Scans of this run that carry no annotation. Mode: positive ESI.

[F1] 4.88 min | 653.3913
# above 30% of base peak
236.1282
# 10-30%
134.0964,176.1071,361.2125
# below 10%
126.0914,168.1021,180.1019,194.1174,218.1178,237.1315

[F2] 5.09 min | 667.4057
# above 30% of base peak
250.1437
# 10-30%
134.0965,176.1072,375.2281
# below 10%
126.0913,168.1021,180.1019,194.1177,232.1333,251.1467

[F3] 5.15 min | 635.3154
# above 30% of base peak
349.1437,367.1541
# 10-30%
164.0471,224.0597,331.1397,343.1414,456.2169,510.2275,635.3169
# below 10%
385.1426

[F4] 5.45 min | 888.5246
# above 30% of base peak
180.1019
# 10-30%
181.1053,303.1702,305.1851,345.1805,430.2700,431.2723,470.2641
# below 10%
166.0862,471.2675

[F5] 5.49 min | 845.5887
# above 30% of base peak
411.2504,457.3286
# 10-30%
412.2539
# below 10%
162.1124,455.3097,456.3153,458.3306

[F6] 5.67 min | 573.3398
# above 30% of base peak
202.0837,315.1669
# 10-30%
146.0577,148.0732,327.1677,573.3416
# below 10%
140.0680,203.0862,281.1608,316.1693

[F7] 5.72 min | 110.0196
# above 30% of base peak
87.0041
# 10-30%
96.0093
# below 10%
56.9652,67.0545,77.9989,79.0180,86.0064,88.0042,88.0232,97.0095

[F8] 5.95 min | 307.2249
# above 30% of base peak
67.0545,79.0544,81.0700,91.0543,93.0698,95.0856,107.0853,307.2235
# 10-30%
69.0338,105.0700

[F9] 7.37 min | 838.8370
# above 30% of base peak
90.9766,158.9642,226.9513
# 10-30%
362.9256
# below 10%
87.0440,322.1342,430.9165,512.0154,618.6846,743.8051

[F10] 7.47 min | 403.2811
# above 30% of base peak
403.2816
# 10-30%
90.9766,158.9640
# below 10%
62.9818,80.9479,129.9876,203.1377,226.9515,320.1482,335.3671

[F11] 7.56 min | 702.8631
# above 30% of base peak
90.9766,158.9641,226.9515
# 10-30%
362.9262
# below 10%
294.9380

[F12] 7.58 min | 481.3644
# above 30% of base peak
481.3672
# 10-30%
90.9765
# below 10%
55.4820,57.4208,78.6935,88.1724,158.9644,226.3328

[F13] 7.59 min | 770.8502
# above 30% of base peak
90.9766,158.9641,226.9517
# 10-30%
362.9262
# below 10%
430.9141

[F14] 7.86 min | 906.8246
# above 30% of base peak
90.9768,158.9641,226.9516
# 10-30%
362.9271,430.9138
# below 10%
89.0595,226.7629,278.9282,430.3860,703.3430

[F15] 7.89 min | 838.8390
# above 30% of base peak
90.9766,158.9641,226.9516
# 10-30%
362.9261
# below 10%
294.9367,430.9134

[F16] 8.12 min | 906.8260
# above 30% of base peak
90.9765,158.9641,226.9514
# 10-30%
362.9252,430.9123
# below 10%
232.1857

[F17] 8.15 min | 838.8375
# above 30% of base peak
90.9765,158.9641,226.9516
# 10-30%
362.9269
# below 10%
430.9134

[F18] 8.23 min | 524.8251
# above 30% of base peak
184.8887,252.8761,320.8639
# below 10%
90.9768,92.8868,93.9544,151.9556,232.2851,401.9024,474.2521

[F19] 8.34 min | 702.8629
# above 30% of base peak
90.9766,158.9641,226.9515
# 10-30%
362.9266
# below 10%
294.9382,430.9162

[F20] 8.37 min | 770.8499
# above 30% of base peak
90.9766,158.9641,226.9514
# 10-30%
362.9269
# below 10%
294.9380,430.9135

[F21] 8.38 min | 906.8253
# above 30% of base peak
90.9766,158.9640,226.9515
# 10-30%
362.9250,430.9130
# below 10%
227.7438,293.8077,352.0399,498.9066,582.6723

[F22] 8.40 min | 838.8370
# above 30% of base peak
90.9766,158.9641,226.9515
# 10-30%
362.9255,430.9138
# below 10%
294.9384

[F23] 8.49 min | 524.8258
# above 30% of base peak
184.8889,252.8759,320.8639
# below 10%
80.1160,128.9987,214.8916,239.2173,388.8551

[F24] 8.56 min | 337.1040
# above 30% of base peak
90.9767,184.8888,337.1042
# 10-30%
296.1482
# below 10%
60.0705,158.9633,200.8625

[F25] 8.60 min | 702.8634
# above 30% of base peak
90.9766,158.9641,226.9515
# 10-30%
362.9265
# below 10%
294.9383

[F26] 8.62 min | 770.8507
# above 30% of base peak
90.9766,158.9641,226.9516
# 10-30%
362.9271
# below 10%
294.9386,430.9149

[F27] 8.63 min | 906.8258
# above 30% of base peak
90.9767,158.9640,226.9516
# 10-30%
362.9266
# below 10%
430.9142,740.1637

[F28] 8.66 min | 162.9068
# above 30% of base peak
105.0334,122.0710,139.9879
# 10-30%
53.9958,54.8917

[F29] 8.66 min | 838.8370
# above 30% of base peak
90.9766,158.9641,226.9515
# 10-30%
362.9261
# below 10%
294.9392,430.9123,639.5895

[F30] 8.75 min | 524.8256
# above 30% of base peak
184.8889,252.8763,320.8633
# below 10%
89.0594,185.8909,321.8607,388.8496

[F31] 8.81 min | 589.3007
# above 30% of base peak
301.1538
# 10-30%
90.9766,216.9226,226.9520
# below 10%
90.9588,158.9643,297.8792,424.2872,431.8327,558.9825

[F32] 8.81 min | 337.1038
# above 30% of base peak
90.9768,184.8888,337.1041
# 10-30%
158.9639
# below 10%
51.0176,80.9476,87.8783,226.9508,311.2192

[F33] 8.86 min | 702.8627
# above 30% of base peak
90.9766,158.9641,226.9516
# 10-30%
362.9261
# below 10%
294.9385

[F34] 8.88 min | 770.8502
# above 30% of base peak
90.9766,158.9641,226.9516
# 10-30%
362.9271
# below 10%
294.9376,430.9135

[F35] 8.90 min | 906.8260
# above 30% of base peak
90.9766,158.9640,226.9515
# 10-30%
362.9251
# below 10%
294.9383,430.9153,521.8373

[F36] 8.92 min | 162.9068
# above 30% of base peak
139.9879
# below 10%
72.0994,95.9185,95.9265,105.0337

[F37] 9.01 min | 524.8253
# above 30% of base peak
184.8889,252.8761,320.8634
# below 10%
185.8885,229.2542,388.8480

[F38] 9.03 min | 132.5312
# above 30% of base peak
86.0965,88.0043,89.0020,90.9766,97.0096,98.0072
# 10-30%
62.9295,115.9640,117.9596
# below 10%
121.9662

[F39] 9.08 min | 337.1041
# above 30% of base peak
90.9767,158.9640,184.8887,337.1045
# below 10%
86.9590,202.1202,208.2446,224.8816,296.1502

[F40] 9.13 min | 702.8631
# above 30% of base peak
90.9767,158.9642,226.9516
# 10-30%
362.9263
# below 10%
294.9390,430.9115

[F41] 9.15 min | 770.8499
# above 30% of base peak
90.9766,158.9642,226.9517
# 10-30%
362.9266
# below 10%
430.9124

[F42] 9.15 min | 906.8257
# above 30% of base peak
90.9766,158.9640,226.9517
# 10-30%
362.9275,430.9122
# below 10%
194.0255,294.9391,772.9264

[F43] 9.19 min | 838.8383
# above 30% of base peak
90.9766,158.9642,226.9518
# 10-30%
362.9272,430.9134
# below 10%
294.9376

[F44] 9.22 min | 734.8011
# above 30% of base peak
90.9766,158.9643,226.9517
# 10-30%
362.9261
# below 10%
50.9428,69.9606,125.8468,494.8754,648.0226

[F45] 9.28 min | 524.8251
# above 30% of base peak
184.8888,252.8759,320.8641
# below 10%
234.2331,354.7847,388.8499,415.7260,498.0239

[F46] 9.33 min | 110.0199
# above 30% of base peak
87.0041
# below 10%
68.0497,69.0450,70.0654,77.9988,83.0602,88.0042,93.0449,96.0092,97.0098

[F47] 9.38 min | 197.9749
# above 30% of base peak
62.9821,129.9874
# below 10%
90.9767,101.8951,113.0249,156.8466,158.1547

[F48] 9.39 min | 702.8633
# above 30% of base peak
90.9766,158.9641,226.9516
# 10-30%
362.9260
# below 10%
294.9375,430.9131

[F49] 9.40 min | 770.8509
# above 30% of base peak
90.9766,158.9642,226.9516
# 10-30%
362.9268
# below 10%
294.9392,430.9141

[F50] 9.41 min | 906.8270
# above 30% of base peak
90.9765,158.9641,226.9517
# 10-30%
362.9275
# below 10%
246.9931,291.2021,389.0491,389.3647,430.9118,698.1476

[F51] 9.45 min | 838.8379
# above 30% of base peak
90.9766,158.9641,226.9515
# 10-30%
362.9250,430.9158
# below 10%
294.9392

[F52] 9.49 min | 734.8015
# above 30% of base peak
90.9768,158.9642,226.9517
# below 10%
193.9871,294.9377,314.0259,317.2449,355.2473,362.9284,543.7336

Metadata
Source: Homo sapiens
Acquired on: Q Exactive
Preparation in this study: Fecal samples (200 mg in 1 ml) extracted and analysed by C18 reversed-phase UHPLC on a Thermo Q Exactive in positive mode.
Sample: treatment: stored dry (no buffer); method: C18 RP UHPLC positive, Q Exactive; material: stool
Study: Neurogerm Core buffer-stored samples.
